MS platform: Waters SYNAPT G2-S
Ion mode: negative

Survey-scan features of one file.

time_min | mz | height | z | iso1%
5.86 | 318.135 | 1.3e3 | - | -
5.86 | 725.337 | 1.2e3 | 1 | 43
5.86 | 287.105 | 1.0e3 | - | -
5.86 | 486.176 | 6.4e2 | - | -
5.86 | 543.072 | 5.9e2 | - | -
5.86 | 286.164 | 3.4e2 | - | -
5.86 | 325.090 | 2.8e2 | - | -
5.89 | 211.042 | 4.1e3 | 1 | 16
5.89 | 359.016 | 1.1e3 | - | -
5.89 | 362.160 | 9.2e2 | - | -
5.89 | 389.177 | 9.0e2 | - | -
5.89 | 383.040 | 8.9e2 | - | -
5.89 | 333.153 | 7.7e2 | - | -
5.89 | 477.097 | 7.2e2 | 1 | 30
5.89 | 381.152 | 7.2e2 | - | -
5.89 | 295.152 | 6.4e2 | - | -
5.89 | 244.997 | 6.3e2 | - | -
5.89 | 417.208 | 6.3e2 | - | -
5.89 | 211.096 | 6.2e2 | - | -
5.89 | 475.084 | 6.1e2 | - | -
5.89 | 325.128 | 5.5e2 | - | -
5.89 | 357.151 | 5.3e2 | - | -
5.89 | 375.162 | 4.2e2 | - | -
5.89 | 417.115 | 3.3e2 | - | -
5.89 | 479.109 | 3.1e2 | - | -
5.89 | 510.038 | 2.6e2 | - | -
5.91 | 445.238 | 3.8e3 | 1 | 18
5.91 | 284.148 | 3.3e3 | - | -
5.91 | 445.202 | 1.8e3 | - | -
5.91 | 403.192 | 1.5e3 | - | -
5.91 | 407.167 | 1.1e3 | - | -
5.91 | 242.138 | 9.1e2 | - | -
5.91 | 569.088 | 7.3e2 | - | -
5.91 | 397.183 | 7.1e2 | - | -
5.91 | 162.022 | 7.0e2 | - | -
5.91 | 363.198 | 6.4e2 | - | -
5.91 | 227.127 | 5.8e2 | - | -
5.91 | 213.112 | 4.6e2 | - | -
5.91 | 341.119 | 4.2e2 | - | -
5.91 | 655.301 | 3.9e2 | - | -
5.91 | 973.170 | 3.0e2 | - | -
5.91 | 377.180 | 2.8e2 | - | -
5.91 | 409.145 | 2.8e2 | - | -
5.92 | 387.161 | 2.6e3 | - | -
5.92 | 200.128 | 2.0e3 | - | -
5.92 | 427.156 | 1.4e3 | - | -
5.92 | 281.101 | 9.1e2 | - | -
5.92 | 345.152 | 8.0e2 | - | -
5.92 | 343.042 | 7.4e2 | - | -
5.92 | 563.265 | 6.6e2 | - | -
5.92 | 399.160 | 3.7e2 | - | -
5.92 | 572.994 | 3.4e2 | - | -
5.92 | 181.122 | 2.9e2 | - | -
5.94 | 303.215 | 4.1e3 | - | -
5.94 | 429.207 | 2.6e3 | - | -
5.94 | 373.182 | 2.2e3 | - | -
5.94 | 257.079 | 2.1e3 | 1 | 11
5.94 | 239.067 | 1.7e3 | - | -
5.94 | 321.059 | 1.5e3 | - | -
5.94 | 359.167 | 1.2e3 | - | -
5.94 | 240.122 | 9.4e2 | - | -
5.94 | 288.124 | 8.5e2 | - | -
5.94 | 447.191 | 8.4e2 | - | -
5.94 | 551.253 | 7.6e2 | - | -
5.94 | 378.155 | 6.6e2 | - | -
5.94 | 363.177 | 6.3e2 | - | -
5.94 | 301.036 | 5.3e2 | - | -
5.94 | 395.167 | 4.9e2 | - | -
5.94 | 511.047 | 4.2e2 | - | -
5.94 | 456.980 | 3.7e2 | - | -
5.94 | 575.074 | 3.1e2 | - | -
5.94 | 188.985 | 2.8e2 | - | -
5.96 | 155.107 | 2.9e3 | - | -
5.96 | 291.142 | 2.7e3 | - | -
5.96 | 267.121 | 2.7e3 | - | -
5.96 | 299.054 | 1.4e3 | - | -
5.96 | 183.101 | 1.1e3 | - | -
5.96 | 232.993 | 1.1e3 | - | -
5.96 | 359.130 | 1.1e3 | - | -
5.96 | 797.142 | 1.1e3 | 1 | 52
5.96 | 508.216 | 8.2e2 | - | -
5.96 | 486.170 | 7.5e2 | - | -
5.96 | 193.034 | 7.4e2 | - | -
5.96 | 463.119 | 7.3e2 | - | -
5.96 | 315.178 | 5.5e2 | - | -
5.96 | 363.180 | 4.9e2 | - | -
5.96 | 292.150 | 4.6e2 | - | -
5.96 | 297.133 | 4.4e2 | - | -
5.96 | 330.134 | 4.1e2 | - | -
5.96 | 284.030 | 3.8e2 | - | -
5.96 | 225.039 | 3.8e2 | - | -
5.96 | 257.137 | 3.6e2 | - | -
5.96 | 611.090 | 3.4e2 | - | -
5.96 | 344.150 | 2.6e2 | - | -
5.98 | 285.038 | 2.9e3 | 1 | 21
5.98 | 404.170 | 2.1e3 | 1 | 28
5.98 | 371.130 | 1.7e3 | 1 | 27
5.98 | 232.974 | 1.2e3 | - | -
5.98 | 503.076 | 1.1e3 | - | -
5.98 | 401.176 | 1.0e3 | - | -
5.98 | 477.133 | 9.3e2 | - | -
5.98 | 229.143 | 6.4e2 | - | -
5.98 | 191.019 | 4.0e2 | - | -
5.98 | 257.045 | 3.3e2 | - | -
5.98 | 384.147 | 3.2e2 | - | -
5.99 | 285.168 | 1.8e3 | - | -
5.99 | 197.153 | 1.8e3 | - | -
5.99 | 557.126 | 1.2e3 | - | -
5.99 | 413.176 | 1.2e3 | - | -
5.99 | 245.137 | 1.0e3 | - | -
5.99 | 495.218 | 9.1e2 | 1 | 44
5.99 | 267.158 | 8.8e2 | - | -
5.99 | 509.033 | 8.0e2 | - | -
5.99 | 265.143 | 7.8e2 | - | -
5.99 | 332.150 | 7.1e2 | - | -
5.99 | 359.164 | 6.3e2 | - | -
5.99 | 297.168 | 5.6e2 | - | -
5.99 | 559.069 | 4.2e2 | - | -
5.99 | 486.086 | 3.6e2 | - | -
5.99 | 516.091 | 3.4e2 | - | -
6.01 | 553.094 | 3.9e3 | 1 | 27
6.01 | 199.006 | 3.4e3 | 1 | 10
6.01 | 198.112 | 2.7e3 | - | -
6.01 | 415.191 | 2.6e3 | - | -
6.01 | 217.016 | 1.9e3 | - | -
6.01 | 284.149 | 1.8e3 | - | -
6.01 | 343.173 | 1.5e3 | - | -
6.01 | 268.153 | 1.4e3 | - | -
6.01 | 230.138 | 1.1e3 | - | -
6.01 | 427.192 | 8.3e2 | - | -
6.01 | 269.138 | 7.7e2 | - | -
6.01 | 379.172 | 7.6e2 | - | -
6.01 | 199.096 | 7.4e2 | - | -
6.01 | 391.147 | 7.4e2 | - | -
6.01 | 291.088 | 7.2e2 | - | -
6.01 | 1033.193 | 6.4e2 | 1 | 53
6.01 | 261.005 | 5.9e2 | - | -
6.01 | 119.050 | 5.7e2 | - | -
6.01 | 343.210 | 5.0e2 | - | -
6.01 | 242.995 | 4.7e2 | - | -
6.01 | 292.119 | 4.4e2 | - | -
6.01 | 607.123 | 3.9e2 | - | -
6.01 | 179.035 | 3.6e2 | - | -
6.01 | 451.212 | 3.2e2 | - | -
6.01 | 383.203 | 3.1e2 | - | -
6.01 | 406.186 | 2.8e2 | - | -
6.03 | 281.137 | 3.5e3 | - | -
6.03 | 273.168 | 2.2e3 | - | -
6.03 | 411.197 | 1.8e3 | - | -
6.03 | 229.016 | 1.5e3 | - | -
6.03 | 282.136 | 1.5e3 | - | -
6.03 | 258.989 | 1.1e3 | - | -
6.03 | 270.169 | 1.0e3 | - | -
6.03 | 367.173 | 9.9e2 | - | -
6.03 | 283.151 | 8.9e2 | - | -
6.03 | 313.163 | 8.1e2 | - | -
6.03 | 321.088 | 7.3e2 | - | -
6.03 | 216.907 | 6.5e2 | - | -
6.03 | 346.129 | 6.3e2 | - | -
6.03 | 255.158 | 6.3e2 | - | -
6.03 | 339.042 | 5.3e2 | - | -
6.03 | 306.992 | 3.6e2 | - | -
6.03 | 149.060 | 3.5e2 | - | -
6.04 | 269.043 | 3.0e3 | 1 | 13
6.04 | 385.182 | 1.4e3 | - | -
6.04 | 116.034 | 1.4e3 | - | -
6.04 | 375.198 | 1.3e3 | - | -
6.04 | 457.199 | 1.1e3 | - | -
6.04 | 332.113 | 1.1e3 | - | -
6.04 | 407.002 | 7.7e2 | - | -
6.04 | 459.221 | 5.8e2 | - | -
6.04 | 275.003 | 5.6e2 | - | -
6.04 | 487.179 | 5.4e2 | - | -
6.07 | 387.162 | 3.4e3 | - | -
6.07 | 475.081 | 1.7e3 | - | -
6.07 | 507.143 | 1.6e3 | - | -
6.07 | 364.176 | 6.3e2 | - | -
6.09 | 434.790 | 1.6e3 | - | -
6.09 | 441.171 | 5.5e2 | - | -
6.11 | 438.822 | 1.2e3 | - | -
6.11 | 438.839 | 8.0e2 | - | -
6.11 | 435.074 | 7.9e2 | - | -
6.11 | 438.770 | 7.8e2 | - | -
6.11 | 438.916 | 7.3e2 | - | -
6.11 | 439.061 | 6.4e2 | - | -
6.11 | 437.643 | 5.1e2 | - | -
6.11 | 434.768 | 4.0e2 | - | -
6.12 | 438.793 | 9.9e2 | 3 | 62
6.12 | 438.976 | 9.4e2 | - | -
6.12 | 909.556 | 8.4e2 | - | -
6.12 | 690.110 | 7.2e2 | - | -
6.12 | 909.397 | 6.8e2 | - | -
6.12 | 196.096 | 6.7e2 | - | -
6.12 | 439.163 | 6.7e2 | - | -
6.12 | 437.931 | 5.6e2 | - | -
6.12 | 445.059 | 5.2e2 | - | -
6.12 | 690.502 | 3.9e2 | - | -
6.14 | 402.165 | 3.3e3 | - | -
6.14 | 438.907 | 1.5e3 | 2 | 34
6.14 | 439.012 | 1.1e3 | - | -
6.14 | 439.101 | 1.1e3 | - | -
6.14 | 438.753 | 9.1e2 | 3 | 116
6.14 | 690.298 | 8.7e2 | - | -
6.14 | 437.966 | 8.6e2 | - | -
6.14 | 438.961 | 8.4e2 | 3 | 82
6.14 | 438.053 | 8.2e2 | - | -
6.14 | 690.168 | 8.0e2 | - | -
6.14 | 438.604 | 7.4e2 | - | -
6.14 | 437.756 | 7.0e2 | - | -
6.14 | 437.917 | 6.0e2 | - | -
6.14 | 439.363 | 5.8e2 | - | -
6.14 | 909.686 | 5.6e2 | - | -
6.14 | 908.862 | 5.4e2 | - | -
6.14 | 689.750 | 5.0e2 | - | -
6.14 | 438.563 | 4.9e2 | - | -
6.14 | 445.073 | 4.6e2 | - | -
6.14 | 690.145 | 4.5e2 | - | -
6.14 | 690.524 | 3.6e2 | - | -
6.16 | 439.026 | 1.5e3 | - | -
6.16 | 438.850 | 1.1e3 | - | -
6.16 | 438.926 | 9.4e2 | - | -
6.16 | 688.898 | 6.9e2 | - | -
6.16 | 909.629 | 6.9e2 | - | -
6.16 | 690.317 | 6.0e2 | - | -
6.16 | 437.861 | 5.3e2 | - | -
6.16 | 437.840 | 5.0e2 | - | -
6.16 | 445.177 | 4.6e2 | - | -
6.18 | 273.168 | 1.8e3 | - | -
6.18 | 909.715 | 5.4e2 | - | -
6.18 | 689.937 | 5.2e2 | - | -
6.18 | 909.459 | 5.2e2 | - | -
6.18 | 445.331 | 5.0e2 | - | -
6.19 | 381.154 | 2.7e3 | - | -
6.19 | 431.223 | 2.1e3 | - | -
6.19 | 698.296 | 1.6e3 | 2 | 77
6.19 | 495.216 | 1.0e3 | - | -
6.21 | 201.112 | 3.0e3 | - | -
6.21 | 489.094 | 1.0e3 | - | -
6.21 | 266.137 | 6.0e2 | - | -
6.21 | 283.152 | 4.1e2 | - | -
6.26 | 401.176 | 2.3e3 | - | -
6.26 | 348.144 | 1.8e3 | - | -
6.26 | 489.061 | 1.7e3 | - | -
6.26 | 392.130 | 1.3e3 | - | -
6.26 | 425.176 | 1.2e3 | - | -
6.26 | 350.002 | 1.2e3 | - | -
6.26 | 218.995 | 1.1e3 | - | -
6.26 | 162.022 | 1.1e3 | - | -
6.26 | 419.222 | 1.0e3 | - | -
6.26 | 367.045 | 8.7e2 | - | -
6.26 | 407.002 | 5.2e2 | - | -
6.27 | 165.018 | 2.2e3 | - | -
6.27 | 445.238 | 1.9e3 | - | -
6.27 | 475.118 | 1.9e3 | - | -
6.27 | 255.158 | 1.2e3 | - | -
6.27 | 343.136 | 5.9e2 | - | -
6.27 | 284.147 | 4.9e2 | - | -
6.29 | 371.129 | 2.0e3 | - | -
6.29 | 399.161 | 1.7e3 | - | -
6.29 | 204.980 | 1.4e3 | - | -
6.29 | 413.176 | 1.0e3 | - | -
6.29 | 232.974 | 7.0e2 | - | -
6.29 | 185.116 | 3.8e2 | - | -
6.29 | 507.217 | 2.9e2 | - | -
6.31 | 337.129 | 3.5e3 | - | -
6.31 | 475.081 | 2.1e3 | 1 | 24
6.31 | 271.152 | 1.6e3 | - | -
6.31 | 423.122 | 7.8e2 | - | -
6.31 | 409.182 | 7.7e2 | - | -
6.31 | 341.120 | 6.8e2 | - | -
6.31 | 417.207 | 6.6e2 | - | -
6.32 | 473.066 | 4.0e3 | - | -
6.32 | 200.128 | 3.6e3 | - | -
6.32 | 212.128 | 2.8e3 | - | -
6.32 | 375.198 | 2.4e3 | - | -
6.32 | 196.096 | 1.6e3 | - | -
6.32 | 385.182 | 1.1e3 | - | -
6.32 | 426.158 | 6.8e2 | - | -
6.32 | 381.024 | 6.6e2 | - | -
6.32 | 361.180 | 5.1e2 | - | -
6.32 | 333.146 | 4.4e2 | - | -
6.32 | 251.127 | 4.4e2 | - | -
6.32 | 514.066 | 3.1e2 | - | -
6.34 | 175.024 | 4.3e3 | 1 | 6
6.34 | 297.167 | 2.3e3 | - | -
6.34 | 393.060 | 2.1e3 | 1 | 25
6.34 | 329.157 | 2.0e3 | - | -
6.34 | 559.068 | 1.5e3 | - | -
6.34 | 349.161 | 1.2e3 | 1 | 35
6.34 | 352.118 | 9.4e2 | - | -
6.34 | 258.168 | 9.3e2 | - | -
6.34 | 407.128 | 6.7e2 | - | -
6.34 | 784.150 | 5.9e2 | - | -
6.34 | 318.134 | 5.1e2 | - | -
6.34 | 433.201 | 5.1e2 | - | -
6.34 | 403.191 | 5.0e2 | - | -
6.34 | 392.987 | 4.9e2 | - | -
6.34 | 287.053 | 4.1e2 | - | -
6.34 | 181.052 | 3.2e2 | - | -
6.34 | 103.003 | 3.2e2 | - | -
6.34 | 311.147 | 2.8e2 | - | -
6.36 | 367.009 | 3.8e3 | 1 | 16
6.36 | 113.024 | 3.2e3 | - | -
6.36 | 375.151 | 2.8e3 | - | -
6.36 | 193.034 | 1.2e3 | - | -
6.36 | 489.097 | 1.1e3 | - | -
6.36 | 455.184 | 9.4e2 | - | -
6.36 | 240.122 | 8.8e2 | - | -
6.36 | 155.107 | 8.3e2 | - | -
6.36 | 399.199 | 7.2e2 | - | -
6.36 | 343.208 | 3.8e2 | - | -
6.36 | 974.180 | 3.1e2 | - | -
6.38 | 304.119 | 2.5e3 | - | -
6.38 | 429.171 | 1.3e3 | - | -
6.39 | 737.236 | 4.2e3 | - | -
6.39 | 257.080 | 3.9e3 | 1 | 18
6.39 | 356.149 | 3.1e3 | 1 | 26
6.39 | 483.177 | 2.6e3 | - | -
6.39 | 388.171 | 2.5e3 | 1 | 41
6.39 | 719.301 | 2.3e3 | - | -
6.39 | 292.119 | 1.8e3 | - | -
6.39 | 457.202 | 1.6e3 | 1 | 33
6.39 | 249.114 | 1.5e3 | - | -
6.39 | 163.039 | 1.2e3 | - | -
6.39 | 235.132 | 9.8e2 | - | -
6.39 | 263.125 | 8.7e2 | - | -
6.39 | 437.176 | 8.4e2 | - | -
6.39 | 229.143 | 5.9e2 | - | -
6.39 | 346.129 | 5.3e2 | - | -
6.39 | 421.153 | 5.2e2 | - | -
6.41 | 270.168 | 2.4e3 | - | -
6.41 | 121.029 | 1.5e3 | - | -
6.41 | 135.045 | 1.0e3 | - | -
6.41 | 367.171 | 9.6e2 | - | -
6.41 | 389.212 | 5.1e2 | - | -
6.41 | 383.201 | 3.2e2 | - | -
6.44 | 161.100 | 4.1e3 | - | -
6.44 | 329.157 | 3.3e3 | - | -
6.44 | 392.134 | 8.0e2 | - | -
6.44 | 378.154 | 6.8e2 | - | -
6.44 | 119.049 | 5.7e2 | - | -
6.44 | 543.037 | 3.9e2 | - | -
6.44 | 321.168 | 2.9e2 | - | -
6.44 | 365.121 | 2.5e2 | - | -
6.46 | 364.176 | 2.8e3 | 1 | 14
6.46 | 473.067 | 2.2e3 | - | -
6.46 | 268.035 | 2.0e3 | - | -
6.46 | 515.150 | 1.9e3 | - | -
6.46 | 470.181 | 1.1e3 | - | -
6.46 | 267.121 | 1.0e3 | - | -
6.46 | 344.150 | 9.3e2 | - | -
6.46 | 404.992 | 6.2e2 | - | -
6.46 | 421.145 | 6.2e2 | - | -
6.46 | 686.130 | 5.7e2 | - | -
6.46 | 321.643 | 5.7e2 | - | -
6.46 | 386.159 | 5.5e2 | - | -
6.46 | 624.147 | 5.2e2 | - | -
6.46 | 418.223 | 5.0e2 | - | -
6.46 | 507.068 | 4.2e2 | - | -
6.46 | 321.678 | 4.1e2 | - | -
6.46 | 527.076 | 4.0e2 | - | -
6.46 | 509.032 | 3.2e2 | - | -
6.47 | 413.213 | 4.6e3 | - | -
6.47 | 643.085 | 3.8e3 | 1 | 29
6.47 | 440.988 | 3.4e3 | 1 | 22
6.47 | 660.112 | 3.0e3 | 1 | 33
6.47 | 379.008 | 2.1e3 | 1 | 26
6.47 | 400.996 | 1.2e3 | - | -
6.47 | 242.089 | 1.1e3 | - | -
6.47 | 681.042 | 1.1e3 | 1 | 50
6.47 | 309.130 | 9.8e2 | - | -
6.47 | 358.996 | 5.7e2 | - | -
6.47 | 426.156 | 3.9e2 | - | -
6.47 | 431.186 | 3.0e2 | - | -
6.47 | 321.782 | 2.7e2 | - | -
6.49 | 343.022 | 3.6e3 | 1 | 19
6.49 | 719.303 | 3.4e3 | 2 | 67
6.49 | 215.127 | 2.6e3 | - | -
6.49 | 495.217 | 2.0e3 | 1 | 23
6.49 | 512.262 | 1.9e3 | - | -
6.49 | 691.178 | 1.0e3 | - | -
6.49 | 419.006 | 9.6e2 | - | -
6.49 | 496.218 | 8.0e2 | - | -
6.49 | 690.121 | 7.6e2 | - | -
6.49 | 389.026 | 7.5e2 | - | -
6.49 | 674.125 | 7.2e2 | - | -
6.49 | 456.961 | 7.2e2 | - | -
6.49 | 688.142 | 6.4e2 | 1 | 70
6.49 | 325.040 | 4.5e2 | - | -
6.49 | 321.745 | 4.4e2 | - | -
6.49 | 704.137 | 3.6e2 | - | -
6.49 | 363.015 | 3.5e2 | - | -
6.49 | 315.178 | 3.5e2 | - | -
6.51 | 285.038 | 2.4e3 | - | -
6.51 | 245.047 | 2.3e3 | - | -
6.51 | 358.129 | 1.5e3 | - | -
6.51 | 255.158 | 1.3e3 | - | -
6.51 | 268.154 | 1.1e3 | - | -
6.51 | 362.160 | 1.0e3 | - | -
6.51 | 321.612 | 4.5e2 | - | -
